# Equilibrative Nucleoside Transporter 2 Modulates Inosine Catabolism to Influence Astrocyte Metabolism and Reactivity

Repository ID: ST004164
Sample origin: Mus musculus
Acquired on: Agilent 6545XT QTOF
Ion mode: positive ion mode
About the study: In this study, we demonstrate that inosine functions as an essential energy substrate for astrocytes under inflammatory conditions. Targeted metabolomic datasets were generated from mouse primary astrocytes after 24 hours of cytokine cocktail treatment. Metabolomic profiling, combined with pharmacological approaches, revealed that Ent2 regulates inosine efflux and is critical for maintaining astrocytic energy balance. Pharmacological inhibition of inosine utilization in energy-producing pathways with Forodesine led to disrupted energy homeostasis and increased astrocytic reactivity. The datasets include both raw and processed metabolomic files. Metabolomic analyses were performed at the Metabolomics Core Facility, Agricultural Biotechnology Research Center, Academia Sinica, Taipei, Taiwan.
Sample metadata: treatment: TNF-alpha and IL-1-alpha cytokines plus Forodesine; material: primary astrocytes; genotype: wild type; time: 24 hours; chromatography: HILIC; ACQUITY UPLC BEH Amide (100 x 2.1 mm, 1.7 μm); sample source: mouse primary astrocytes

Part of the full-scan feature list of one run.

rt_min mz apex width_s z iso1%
7.61 1005.893 1.1e3 3 - -
7.61 1005.493 1.1e3 3 1 37
7.61 736.071 1.0e3 4 - -
7.61 623.941 1.0e3 5 2 72
7.61 735.927 9.7e2 4 - -
7.61 1030.292 9.6e2 3 - -
7.61 735.784 9.1e2 4 - -
7.61 721.503 8.7e2 3 - -
7.61 715.787 8.5e2 3 - -
7.61 724.788 8.5e2 3 - -
7.61 1014.097 7.0e2 3 - -
7.61 835.082 6.5e2 3 3 99
7.61 1006.093 6.2e2 4 - -
7.61 730.794 6.0e2 3 - -
7.61 1013.296 5.9e2 3 - -
7.61 739.499 5.8e2 2 - -
7.61 730.650 5.7e2 3 - -
7.61 1013.495 5.6e2 3 - -
7.61 1009.097 5.6e2 3 - -
7.61 862.580 5.6e2 3 3 91
7.61 718.640 5.5e2 3 - -
7.61 1034.892 5.5e2 2 - -
7.61 845.585 5.4e2 3 3 83
7.61 1034.691 5.2e2 2 - -
7.61 1035.092 5.1e2 2 - -
7.61 837.913 5.1e2 2 3 124
7.61 1034.490 4.8e2 3 - -
7.61 731.080 4.7e2 2 - -
7.61 720.787 4.6e2 3 - -
7.61 1009.695 4.4e2 3 - -
7.61 869.918 3.8e2 2 - -
7.61 1026.489 3.4e2 2 - -
7.61 695.074 2.8e2 2 - -
7.61 1071.708 2.6e2 4 - -
7.61 621.946 9.3e2 4 - -
7.61 736.214 8.4e2 4 - -
7.61 844.748 5.2e2 3 2 151
7.61 724.648 5.2e2 5 - -
7.62 724.503 5.7e2 3 - -
7.62 623.815 4.3e2 2 - -
7.62 718.497 4.2e2 3 - -
7.62 375.097 4.2e2 31 - -
7.62 281.048 3.8e2 18 - -
7.65 111.080 3.9e2 8 - -
7.65 153.091 3.2e2 9 - -
7.66 82.914 5.7e2 343 - -
7.66 792.075 4.4e2 2 - -
7.66 791.909 3.8e2 3 3 102
7.67 138.066 5.5e2 58 - -
7.68 262.176 3.2e2 6 - -
7.69 172.181 3.8e2 17 - -
7.69 82.998 3.1e2 4 - -
7.69 140.126 2.6e2 7 - -
7.71 831.087 8.0e2 4 - -
7.71 830.586 7.2e2 4 3 115
7.71 483.272 4.7e2 10 - -
7.71 109.064 3.8e2 7 - -
7.71 830.419 3.6e2 2 - -
7.71 125.071 3.3e2 11 - -
7.71 127.074 3.1e2 9 - -
7.71 830.754 1.4e3 4 - -
7.71 712.649 7.5e2 5 - -
7.71 996.702 6.8e2 2 - -
7.71 623.317 6.8e2 3 - -
7.71 711.932 6.3e2 3 - -
7.71 996.901 5.0e2 2 - -
7.71 623.568 4.7e2 4 - -
7.71 119.087 2.7e2 2 - -
7.72 712.076 1.1e3 4 - -
7.72 712.790 5.5e2 3 - -
7.72 997.103 4.3e2 3 - -
7.73 210.195 2.7e2 7 - -
7.74 623.193 6.6e2 2 - -
7.74 623.444 6.5e2 4 - -
7.76 55.054 4.3e2 49 - -
7.76 429.239 3.0e2 4 - -
7.76 121.064 2.3e2 3 - -
7.77 99.099 4.2e2 56 - -
7.77 122.096 3.4e2 4 - -
7.77 139.075 2.9e2 3 - -
7.79 113.114 3.2e2 9 - -
7.79 250.985 2.9e2 3 - -
7.79 281.048 2.7e2 3 - -
7.80 147.169 5.1e2 73 - -
7.81 130.159 4.2e2 19 - -
7.81 144.102 4.0e2 29 - -
7.81 195.138 2.3e2 4 - -
7.84 111.044 3.4e2 4 - -
7.85 90.110 3.8e2 12 - -
7.85 116.071 3.6e2 9 - -
7.86 218.185 5.3e2 37 - -
7.86 111.080 4.9e2 8 - -
7.86 180.998 3.9e2 8 - -
7.86 153.091 3.0e2 5 - -
7.88 229.154 3.8e2 5 - -
7.89 79.054 3.3e2 15 - -
7.90 158.080 2.8e2 5 - -
7.91 281.048 3.5e2 11 - -
7.91 375.097 3.4e2 26 - -
7.93 107.086 3.1e2 6 - -
7.93 105.954 2.9e2 4 - -
7.94 206.653 6.8e2 15 - -
7.94 183.101 2.8e2 13 - -
7.95 127.074 3.5e2 11 - -
7.95 129.101 3.4e2 9 - -
7.95 125.071 3.3e2 4 - -
7.96 957.074 3.1e2 5 - -
7.97 716.474 3.1e2 3 - -
7.97 1224.521 3.0e2 4 - -
7.97 116.071 2.8e2 8 - -
7.98 954.740 5.6e2 23 - -
7.99 957.293 3.8e2 14 - -
7.99 155.069 3.1e2 4 - -
7.99 156.961 2.6e2 2 - -
8.00 781.336 4.0e2 7 - -
8.01 716.391 3.5e2 3 - -
8.01 714.811 1.1e3 18 - -
8.02 714.726 1.4e3 16 - -
8.02 859.667 3.4e2 11 - -
8.02 172.181 3.1e2 4 - -
8.04 857.470 1.4e3 19 - -
8.04 955.296 7.5e2 23 - -
8.04 1071.208 5.5e2 21 - -
8.04 953.189 5.4e2 21 - -
8.04 957.183 4.0e2 13 - -
8.05 1071.459 9.8e2 23 - -
8.05 714.893 8.6e2 16 - -
8.06 857.268 9.5e2 19 - -
8.06 1224.379 4.4e2 6 - -
8.06 956.961 3.5e2 9 - -
8.06 122.096 3.3e2 7 - -
8.06 180.998 3.2e2 8 - -
8.06 1224.663 3.2e2 8 - -
8.06 128.126 3.2e2 9 - -
8.07 779.337 1.2e3 16 - -
8.07 954.963 9.2e2 24 - -
8.07 781.515 9.0e2 3 - -
8.07 952.186 7.2e2 18 - -
8.08 955.185 9.5e2 21 - -
8.08 1224.524 3.9e2 3 - -
8.09 714.643 1.2e3 23 - -
8.09 955.074 1.0e3 16 - -
8.09 953.077 8.0e2 21 - -
8.09 956.848 4.7e2 8 - -
8.09 107.086 3.2e2 6 - -
8.10 1071.584 9.6e2 18 - -
8.10 1071.709 8.3e2 23 - -
8.10 779.246 6.7e2 14 - -
8.10 781.699 6.7e2 26 - -
8.10 955.408 5.4e2 20 - -
8.10 1074.705 3.3e2 4 - -
8.10 659.751 2.7e2 4 - -
8.11 952.966 1.2e3 20 - -
8.11 716.557 4.3e2 18 - -
8.11 956.739 4.3e2 11 - -
8.11 1074.582 3.4e2 7 - -
8.11 1072.085 3.3e2 11 - -
8.12 857.671 9.5e2 15 - -
8.12 1071.960 5.7e2 23 - -
8.12 910.274 4.4e2 9 - -
8.13 857.570 1.2e3 17 - -
8.13 714.560 9.6e2 19 - -
8.13 954.851 9.5e2 22 - -
8.13 1071.333 8.8e2 16 2 94
8.13 781.791 4.9e2 23 - -
8.13 716.475 4.5e2 4 - -
8.13 819.248 4.2e2 5 - -
8.13 819.147 4.1e2 10 - -
8.13 715.060 3.8e2 8 - -
8.14 952.298 1.5e3 19 - -
8.14 781.426 6.3e2 27 - -
8.14 1074.206 5.2e2 18 - -
8.14 781.883 4.0e2 4 - -
8.15 909.716 4.5e2 8 - -
8.15 957.070 4.2e2 6 - -
8.15 139.075 4.0e2 23 - -
8.15 957.516 2.9e2 4 - -
8.16 819.044 7.6e2 7 - -
8.16 1074.457 4.6e2 15 - -
8.16 152.070 2.7e2 6 - -
8.16 1074.332 4.8e2 21 - -
8.16 909.829 4.4e2 8 3 132
8.17 781.608 8.3e2 15 - -
8.17 779.974 7.1e2 19 - -
8.17 111.080 5.2e2 10 - -
8.17 859.665 4.7e2 2 - -
8.17 1071.082 3.0e2 3 - -
8.18 779.883 1.2e3 15 - -
8.18 909.940 7.2e2 6 - -
8.18 399.346 4.0e2 45 - -
8.18 859.468 3.5e2 14 - -
8.18 210.196 3.5e2 3 - -
8.19 857.370 1.1e3 21 - -
8.19 714.476 7.9e2 23 2 82
8.20 857.771 6.2e2 14 - -
8.20 121.101 4.1e2 63 - -
8.20 82.998 3.6e2 3 - -
8.21 857.171 6.7e2 19 - -
8.21 910.051 5.4e2 11 - -
8.21 1074.081 4.0e2 16 - -
8.22 780.065 5.6e2 19 - -
8.22 127.074 4.0e2 23 - -
8.22 153.091 3.9e2 28 - -
8.22 128.070 3.3e2 5 - -
8.22 122.096 2.8e2 5 - -
8.24 137.097 2.8e2 4 - -
8.25 116.071 3.3e2 5 - -
8.26 315.238 5.7e2 10 - -
8.28 128.126 3.3e2 7 - -
8.29 235.060 3.9e2 4 - -
8.30 142.142 3.5e2 20 - -
8.34 210.196 2.9e2 2 - -
8.35 251.981 2.9e2 6 - -
8.35 132.076 2.7e2 7 - -
8.36 172.181 2.6e2 4 - -
8.40 155.070 3.5e2 12 - -
8.40 107.086 2.4e2 4 - -
8.42 235.060 2.8e2 3 - -
8.42 165.054 2.8e2 2 - -
8.43 137.096 3.5e2 15 - -
8.45 375.097 2.7e2 9 - -
8.46 101.060 4.0e2 41 - -
8.47 140.126 3.2e2 6 - -
8.47 111.044 3.0e2 6 - -
8.48 304.898 3.4e2 9 - -
8.48 421.328 3.0e2 5 - -
8.49 127.075 3.2e2 6 - -
8.50 992.120 4.3e2 6 - -
8.51 901.838 4.9e2 4 - -
8.53 55.054 3.9e2 12 - -
8.54 165.054 3.1e2 3 - -
8.55 109.076 4.4e2 77 - -
8.55 902.199 3.8e2 18 - -
8.55 90.110 3.2e2 23 - -
8.55 826.766 3.2e2 4 - -
8.58 79.054 3.5e2 9 - -
8.58 100.075 2.7e2 3 - -
8.59 992.118 5.3e2 35 - -
8.59 128.126 3.3e2 18 - -
8.59 116.070 2.7e2 6 - -
8.60 901.927 6.2e2 41 - -
8.60 113.109 3.9e2 15 - -
8.60 763.401 3.8e2 14 - -
8.60 139.075 3.3e2 25 - -
8.61 130.159 3.7e2 8 - -
8.62 250.986 3.6e2 57 - -
8.65 826.933 4.2e2 11 - -
8.65 827.015 3.3e2 3 - -
8.67 111.080 4.2e2 9 - -
8.67 661.683 3.4e2 4 - -
8.68 826.851 4.2e2 12 - -
8.68 901.747 3.4e2 7 - -
8.70 901.835 5.1e2 13 - -
8.70 708.876 3.7e2 4 - -
8.70 992.018 7.1e2 33 - -
8.70 304.898 3.2e2 4 - -
8.70 375.096 2.9e2 6 - -
8.72 137.096 3.5e2 6 - -
8.73 992.218 5.0e2 34 - -
8.73 205.034 3.3e2 28 - -
8.74 116.071 2.5e2 3 - -
8.75 111.080 4.4e2 6 - -
8.75 139.050 4.9e2 82 - -
8.75 826.933 3.4e2 3 - -
8.76 130.159 3.2e2 6 - -
8.76 129.101 2.8e2 3 - -
8.77 109.064 3.8e2 12 - -
8.78 128.070 2.8e2 9 - -
8.79 99.099 3.3e2 8 - -
8.81 826.851 3.9e2 6 - -
8.81 304.898 3.5e2 12 - -
8.83 156.148 3.5e2 16 - -
8.85 421.328 2.7e2 5 - -
8.86 125.070 3.0e2 3 - -
8.87 153.091 3.9e2 10 - -
8.87 139.075 3.8e2 11 - -
8.88 114.091 3.9e2 11 - -
8.89 261.191 3.5e2 5 - -
8.89 991.818 2.8e2 6 - -
8.89 165.054 2.6e2 5 - -
8.89 128.126 2.5e2 4 - -
8.90 375.097 2.8e2 8 - -
8.90 901.833 7.5e2 5 - -
8.90 127.074 4.0e2 22 - -
8.91 902.201 3.5e2 6 - -
8.92 902.019 5.5e2 37 - -
8.92 105.103 5.0e2 11 - -
8.92 827.016 3.3e2 6 - -
8.93 992.320 4.5e2 17 - -
8.93 74.060 3.3e2 3 - -
8.94 157.133 5.6e2 9 - -
8.94 147.168 4.9e2 14 - -
8.94 901.743 4.0e2 9 - -
8.94 122.096 2.9e2 5 - -
8.95 86.060 1.0e3 40 - -
8.95 707.260 5.9e2 15 - -
8.97 344.145 7.3e2 17 - -
8.98 205.034 4.4e2 15 - -
8.99 99.099 3.7e2 9 - -
8.99 130.159 3.1e2 7 - -
9.00 263.145 9.9e2 22 - -
9.00 511.198 5.1e2 19 - -
9.00 109.064 4.2e2 10 - -
9.00 153.091 3.5e2 6 - -
9.01 275.207 1.1e3 9 - -
9.02 902.109 5.4e2 32 - -
9.03 400.648 5.3e2 15 - -
9.03 128.125 3.0e2 6 - -
9.05 902.200 4.0e2 4 - -
9.05 991.919 3.8e2 24 - -
9.05 991.817 2.7e2 3 - -
9.06 55.054 3.3e2 7 - -
9.07 401.150 2.8e2 4 - -
9.09 139.075 3.6e2 8 - -
9.10 902.018 3.5e2 5 - -
9.11 142.142 3.0e2 15 - -
9.13 128.070 3.7e2 8 - -
9.13 156.961 3.6e2 15 - -
9.15 55.054 3.1e2 8 - -
9.16 1110.279 2.9e2 3 - -
9.17 101.060 5.7e2 10 - -
9.21 79.054 3.0e2 13 - -
9.23 551.326 6.3e2 20 - -
9.23 165.053 3.3e2 4 - -
9.29 136.062 4.8e2 50 - -
9.29 127.074 3.7e2 29 - -
9.30 55.054 4.9e2 5 - -
9.31 252.163 1.1e3 9 2 32
9.31 142.142 2.6e2 6 - -
9.32 138.951 3.1e2 3 - -
9.34 84.045 3.0e2 2 - -
9.37 109.064 4.5e2 45 - -
9.39 138.950 2.7e2 5 - -
9.40 330.231 1.3e3 45 - -
9.40 130.141 3.1e2 3 - -
9.40 129.101 2.4e2 5 - -
9.44 91.054 5.6e2 358 - -
9.44 84.045 3.3e2 3 - -
9.44 79.054 3.3e2 3 - -
9.45 111.080 4.2e2 7 - -
9.45 320.873 2.8e2 6 - -
9.45 411.673 3.2e2 5 - -
9.46 73.085 3.8e2 4 - -
9.47 82.997 2.9e2 3 - -
9.51 130.159 3.6e2 24 - -
9.54 137.097 2.9e2 5 - -
9.56 375.097 3.5e2 47 - -
9.59 421.328 2.8e2 4 - -
9.59 78.984 1.0e3 182 - -
9.59 107.086 2.9e2 3 - -
9.59 125.071 2.6e2 6 - -
9.60 152.070 2.8e2 6 - -
9.60 128.125 2.8e2 4 - -
9.63 147.169 3.4e2 5 - -
9.63 143.154 2.8e2 5 - -
9.64 84.045 5.0e2 8 - -
9.64 55.054 4.1e2 33 - -
9.64 111.080 5.1e2 15 - -
9.65 128.070 3.2e2 5 - -
9.66 153.091 4.0e2 25 - -
9.68 182.081 2.9e2 5 - -
9.69 137.096 3.4e2 4 - -
9.69 155.069 3.0e2 16 - -
9.71 100.075 3.7e2 4 - -
9.71 130.141 3.6e2 8 - -
9.71 73.085 2.8e2 3 - -
9.71 413.264 2.5e2 8 - -
9.73 143.154 4.1e2 9 - -
9.75 81.913 6.0e2 188 - -
9.75 138.951 2.6e2 3 - -
9.76 116.071 2.9e2 4 - -
9.76 128.070 2.8e2 4 - -
9.77 122.096 3.2e2 16 - -
9.77 165.054 3.0e2 5 - -
9.77 223.045 2.9e2 8 - -
9.78 125.071 2.6e2 7 - -
9.79 109.101 4.4e2 85 - -
9.79 421.328 2.6e2 3 - -
9.81 139.075 3.1e2 16 - -
9.83 99.099 3.5e2 10 - -
9.84 137.096 3.5e2 6 - -
9.84 84.045 3.0e2 2 - -
9.84 138.951 3.2e2 7 - -
9.87 205.034 4.6e2 117 - -
9.87 100.075 3.5e2 4 - -
9.87 250.986 3.0e2 26 - -
9.87 413.264 2.7e2 4 - -
9.88 143.154 2.9e2 9 - -
9.89 130.141 3.8e2 21 - -
9.90 84.045 3.5e2 4 - -
9.94 111.080 5.1e2 4 - -
9.94 153.091 3.4e2 16 - -
9.95 375.097 3.5e2 17 - -
9.96 109.064 4.1e2 8 - -
9.97 176.091 4.0e2 7 - -
9.97 73.084 3.4e2 5 - -
9.99 139.075 3.4e2 15 - -
10.01 122.096 2.5e2 4 - -
10.02 119.087 3.2e2 7 - -
10.02 337.140 2.4e2 3 - -
